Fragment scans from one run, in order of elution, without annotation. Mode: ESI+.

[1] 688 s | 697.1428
strong (>30%): 697.142
medium (5-30%): 447.299 599.507 695.460
weak (<5%): 482.316

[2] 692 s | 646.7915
strong (>30%): 117.093 264.265 389.249 409.270 438.290 467.309 505.309 621.419 622.429

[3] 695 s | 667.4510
strong (>30%): 667.451
medium (5-30%): 438.292
weak (<5%): 380.248

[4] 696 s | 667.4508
strong (>30%): 667.455
weak (<5%): 351.219 438.289 510.341 525.346 563.383

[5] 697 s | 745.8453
strong (>30%): 745.839
medium (5-30%): 737.500
weak (<5%): 439.278

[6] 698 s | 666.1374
strong (>30%): 175.134 331.206 365.226 380.243 409.270 438.286 447.296 452.783 467.304 510.564 554.358 591.383 651.768 663.755

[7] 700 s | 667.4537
strong (>30%): 667.456
weak (<5%): 117.090 175.132 186.123 313.200 351.220 380.242 389.256 447.294 467.306 496.328 505.339 525.354 533.330 554.373 563.382 621.425 651.771

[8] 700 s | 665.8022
strong (>30%): 313.203 331.205 380.242 389.251 409.274 409.771 438.285 447.296 448.291 467.305 467.817 496.345 505.334 539.351 563.382 621.422 649.409 651.774

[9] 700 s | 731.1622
strong (>30%): 731.165
medium (5-30%): 184.073
weak (<5%): 351.230 388.243 417.761 505.340 679.464 727.478 727.977

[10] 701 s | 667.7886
strong (>30%): 667.788
weak (<5%): 117.090 186.125 313.200 389.254 409.269 438.281 447.294 467.314 496.334 505.333 510.328 525.352 539.353 563.374 621.417 651.445 651.769

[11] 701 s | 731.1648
strong (>30%): 731.163
medium (5-30%): 184.071 371.240 475.809 727.971 729.465

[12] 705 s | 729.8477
strong (>30%): 685.438 686.442 726.219 726.466 727.467 727.977
medium (5-30%): 447.288 562.364 563.410 621.417

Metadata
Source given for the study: food metagenome
Instrument: maXis
Study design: Untargeted metabolomics of a plate of diverse complex foods from the Global FoodOmics project, extracted with ethanol. The runs cover many different foods with no controlled comparison, plus solvent blanks and a standard mix.
Preparation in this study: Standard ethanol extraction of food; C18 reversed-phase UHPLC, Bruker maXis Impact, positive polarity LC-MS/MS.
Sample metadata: material: White_potato_french_fries_NS_as_to_from_fresh_or_frozen; extract: ethanol; method: C18 RP-UHPLC, maXis Impact, positive LC-MS/MS
Study: GFOP - Food - Plate13 complex
Accession: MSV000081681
